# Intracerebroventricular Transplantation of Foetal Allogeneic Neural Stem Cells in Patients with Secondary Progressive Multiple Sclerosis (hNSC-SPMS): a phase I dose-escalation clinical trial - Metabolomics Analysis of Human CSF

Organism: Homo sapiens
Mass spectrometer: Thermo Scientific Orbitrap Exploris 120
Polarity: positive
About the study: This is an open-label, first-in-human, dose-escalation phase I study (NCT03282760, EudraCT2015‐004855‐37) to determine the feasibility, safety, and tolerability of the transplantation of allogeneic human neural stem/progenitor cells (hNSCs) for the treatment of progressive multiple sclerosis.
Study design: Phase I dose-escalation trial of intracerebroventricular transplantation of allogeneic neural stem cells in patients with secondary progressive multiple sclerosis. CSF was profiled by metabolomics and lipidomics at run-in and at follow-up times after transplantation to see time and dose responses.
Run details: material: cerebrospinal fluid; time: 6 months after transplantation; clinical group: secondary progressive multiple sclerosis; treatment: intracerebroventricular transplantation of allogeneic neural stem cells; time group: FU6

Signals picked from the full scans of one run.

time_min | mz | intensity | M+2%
3.77 | 83.0604 | 4.4e5 | -
3.77 | 87.0918 | 2.6e5 | -
3.77 | 127.0867 | 8.1e4 | -
3.77 | 841.1550 | 7.9e4 | -
3.77 | 693.1533 | 7.6e4 | -
3.77 | 101.1075 | 6.9e4 | -
3.77 | 474.9402 | 6.3e4 | -
3.77 | 229.1409 | 6.3e4 | -
3.77 | 612.1820 | 4.1e4 | -
3.78 | 744.8526 | 4.2e5 | -
3.78 | 590.2673 | 2.3e5 | -
3.78 | 135.0029 | 2.2e5 | -
3.78 | 736.8576 | 2.1e5 | -
3.78 | 541.1213 | 1.1e5 | -
3.78 | 105.0425 | 1.1e5 | -
3.78 | 896.7967 | 1.0e5 | -
3.78 | 293.2086 | 9.4e4 | -
3.78 | 319.2243 | 9.0e4 | -
3.78 | 383.2042 | 8.5e4 | -
3.78 | 353.2664 | 8.4e4 | -
3.78 | 778.8460 | 8.3e4 | -
3.78 | 193.0948 | 8.1e4 | -
3.78 | 307.1880 | 6.5e4 | -
3.78 | 185.1148 | 4.6e4 | -
3.78 | 335.2193 | 4.5e4 | -
3.78 | 216.9227 | 7.4e5 | -
3.78 | 707.1697 | 6.0e5 | 40
3.78 | 420.8851 | 5.1e5 | -
3.78 | 488.8727 | 3.9e5 | -
3.78 | 556.8603 | 3.8e5 | -
3.78 | 352.8976 | 3.7e5 | -
3.78 | 676.8647 | 2.9e5 | -
3.78 | 880.8267 | 2.7e5 | -
3.78 | 692.8350 | 2.7e5 | -
3.78 | 624.8479 | 2.6e5 | -
3.78 | 218.9197 | 2.1e5 | -
3.78 | 760.8230 | 1.9e5 | -
3.78 | 411.0939 | 1.9e5 | -
3.78 | 422.8821 | 1.7e5 | -
3.78 | 828.8106 | 1.7e5 | -
3.78 | 961.8139 | 1.5e5 | -
3.78 | 948.8144 | 1.5e5 | -
3.78 | 812.8391 | 1.2e5 | -
3.78 | 490.8695 | 1.2e5 | -
3.78 | 927.8197 | 1.1e5 | -
3.78 | 80.9479 | 1.0e5 | -
3.78 | 354.8946 | 9.9e4 | -
3.78 | 795.2034 | 9.6e4 | -
3.78 | 284.9102 | 9.6e4 | -
3.78 | 558.8568 | 9.4e4 | -
3.78 | 846.8329 | 9.1e4 | -
3.78 | 932.2034 | 9.1e4 | -
3.78 | 791.8453 | 9.0e4 | -
3.78 | 367.2455 | 8.8e4 | -
3.78 | 850.5560 | 8.8e4 | -
3.78 | 598.8486 | 8.7e4 | -
3.78 | 291.1931 | 8.1e4 | -
3.78 | 855.2074 | 7.9e4 | -
3.78 | 626.8448 | 7.8e4 | -
3.78 | 615.1396 | 7.1e4 | -
3.78 | 854.8277 | 7.0e4 | -
3.78 | 493.2020 | 6.3e4 | -
3.78 | 689.8642 | 6.1e4 | -
3.78 | 75.0998 | 6.0e4 | -
3.78 | 840.8433 | 5.7e4 | -
3.78 | 830.8082 | 5.1e4 | -
3.78 | 114.0664 | 4.8e4 | -
3.78 | 467.1019 | 3.9e4 | -
3.79 | 906.8264 | 7.9e5 | -
3.79 | 804.8449 | 3.6e5 | -
3.79 | 872.8321 | 3.1e5 | -
3.79 | 940.8201 | 2.4e5 | -
3.79 | 101.0711 | 2.3e5 | -
3.79 | 974.8139 | 2.1e5 | -
3.79 | 876.5711 | 1.8e5 | -
3.79 | 825.8393 | 1.7e5 | -
3.79 | 693.1176 | 1.3e5 | -
3.79 | 84.0809 | 1.2e5 | -
3.79 | 167.0554 | 1.2e5 | -
3.79 | 321.2400 | 7.4e4 | -
3.79 | 689.1603 | 5.0e4 | -
3.79 | 818.6030 | 4.9e4 | -
3.79 | 762.5923 | 4.7e4 | -
3.79 | 566.1763 | 4.6e4 | -
3.79 | 808.5834 | 7.8e5 | 16
3.79 | 521.1184 | 4.8e5 | 27
3.79 | 782.5678 | 4.2e5 | -
3.79 | 69.0446 | 3.8e5 | -
3.79 | 834.5995 | 2.8e5 | -
3.79 | 88.1122 | 2.5e5 | -
3.79 | 249.9153 | 1.4e5 | -
3.79 | 481.8725 | 1.1e5 | -
3.79 | 549.8602 | 1.1e5 | -
3.79 | 343.2116 | 1.1e5 | -
3.79 | 144.0656 | 9.2e4 | -
3.79 | 833.6513 | 9.1e4 | -
3.79 | 190.0714 | 8.3e4 | -
3.79 | 229.1367 | 6.8e4 | -
3.79 | 746.6062 | 6.0e4 | -
3.79 | 814.6886 | 5.3e4 | -
3.79 | 668.1785 | 4.9e4 | -
3.79 | 649.1247 | 7.2e5 | 41
3.79 | 559.0745 | 5.3e5 | -
3.79 | 105.9538 | 5.1e5 | -
3.79 | 230.1400 | 4.7e5 | -
3.79 | 145.9792 | 3.8e5 | -
3.79 | 130.1592 | 3.8e5 | -
3.79 | 213.1418 | 2.9e5 | -
3.79 | 165.1135 | 2.3e5 | -
3.79 | 575.1060 | 2.0e5 | -
3.79 | 147.9774 | 1.8e5 | -
3.79 | 611.1974 | 1.7e5 | -
3.79 | 631.1931 | 1.6e5 | -
3.79 | 150.1277 | 1.5e5 | -
3.79 | 341.3050 | 1.3e5 | -
3.80 | 209.9460 | 6.4e5 | -
3.80 | 314.8497 | 5.0e5 | -
3.80 | 355.8763 | 4.7e5 | -
3.80 | 156.9896 | 3.9e5 | -
3.80 | 226.0121 | 7.0e5 | -
3.80 | 95.0440 | 6.8e5 | -
3.80 | 291.8847 | 4.9e5 | -
3.80 | 332.9113 | 4.8e5 | -
3.80 | 307.8997 | 4.6e5 | -
3.80 | 354.9321 | 4.1e5 | -
3.80 | 480.7213 | 3.8e5 | -
3.80 | 407.0663 | 3.6e5 | -
3.80 | 407.5665 | 3.3e5 | -
3.80 | 213.9462 | 3.1e5 | -
3.80 | 246.8624 | 3.0e5 | -
3.80 | 68.4950 | 2.3e5 | -
3.80 | 484.2678 | 2.3e5 | -
3.80 | 312.9430 | 2.0e5 | -
3.80 | 296.9656 | 2.0e5 | -
3.80 | 222.0325 | 1.9e5 | -
3.80 | 189.4892 | 1.5e5 | -
3.81 | 326.9202 | 7.1e5 | -
3.81 | 196.0167 | 7.1e5 | -
3.81 | 271.9165 | 7.0e5 | -
3.81 | 119.0294 | 6.9e5 | -
3.81 | 142.9591 | 6.8e5 | -
3.81 | 117.5301 | 6.7e5 | -
3.81 | 130.0349 | 6.5e5 | -
3.81 | 167.9864 | 6.5e5 | -
3.81 | 158.9722 | 6.4e5 | -
3.81 | 493.7291 | 6.4e5 | -
3.81 | 142.9911 | 6.4e5 | -
3.81 | 119.5280 | 6.2e5 | -
3.81 | 92.5035 | 5.6e5 | -
3.81 | 145.9544 | 5.5e5 | -
3.81 | 296.0379 | 5.3e5 | -
3.81 | 420.2654 | 4.9e5 | -
3.81 | 112.5168 | 4.4e5 | -
3.81 | 203.0218 | 4.4e5 | -
3.81 | 113.5280 | 3.9e5 | -
3.81 | 359.8188 | 3.8e5 | -
3.81 | 123.0405 | 3.6e5 | -
3.81 | 108.5175 | 3.6e5 | -
3.81 | 204.0202 | 3.6e5 | -
3.81 | 228.0075 | 3.2e5 | -
3.81 | 69.9937 | 3.1e5 | -
3.81 | 120.5258 | 3.0e5 | -
3.81 | 422.2731 | 2.9e5 | -
3.81 | 208.0151 | 2.9e5 | -
3.81 | 812.6169 | 2.8e5 | -
3.81 | 70.0126 | 2.7e5 | -
3.81 | 77.0011 | 2.3e5 | -
3.81 | 224.9885 | 2.2e5 | -
3.81 | 197.0008 | 2.1e5 | -
3.81 | 77.5004 | 2.1e5 | -
3.81 | 506.7369 | 1.6e5 | -
3.81 | 132.0322 | 1.5e5 | -
3.81 | 137.9875 | 7.9e5 | -
3.81 | 118.0294 | 7.0e5 | -
3.81 | 224.0117 | 7.0e5 | -
3.81 | 184.4854 | 6.9e5 | -
3.81 | 158.9861 | 6.4e5 | -
3.81 | 117.9596 | 6.1e5 | -
3.81 | 133.0329 | 4.9e5 | -
3.81 | 339.9080 | 4.5e5 | -
3.81 | 101.0118 | 4.3e5 | -
3.81 | 185.9970 | 3.9e5 | -
3.81 | 143.9809 | 3.5e5 | -
3.81 | 125.5356 | 3.4e5 | -
3.81 | 483.2600 | 3.2e5 | -
3.81 | 150.9958 | 3.1e5 | -
3.81 | 143.9968 | 3.0e5 | -
3.81 | 234.6336 | 3.0e5 | -
3.81 | 419.7658 | 2.7e5 | -
3.81 | 813.6849 | 2.5e5 | -
3.81 | 261.4651 | 2.4e5 | -
3.81 | 114.5585 | 2.4e5 | -
3.81 | 400.7661 | 2.4e5 | -
3.81 | 161.9952 | 2.1e5 | -
3.81 | 92.0062 | 2.1e5 | -
3.81 | 101.0101 | 1.6e5 | -
3.81 | 432.2904 | 1.5e5 | -
3.82 | 313.8936 | 8.0e5 | -
3.82 | 103.0110 | 7.4e5 | -
3.82 | 95.0028 | 6.9e5 | -
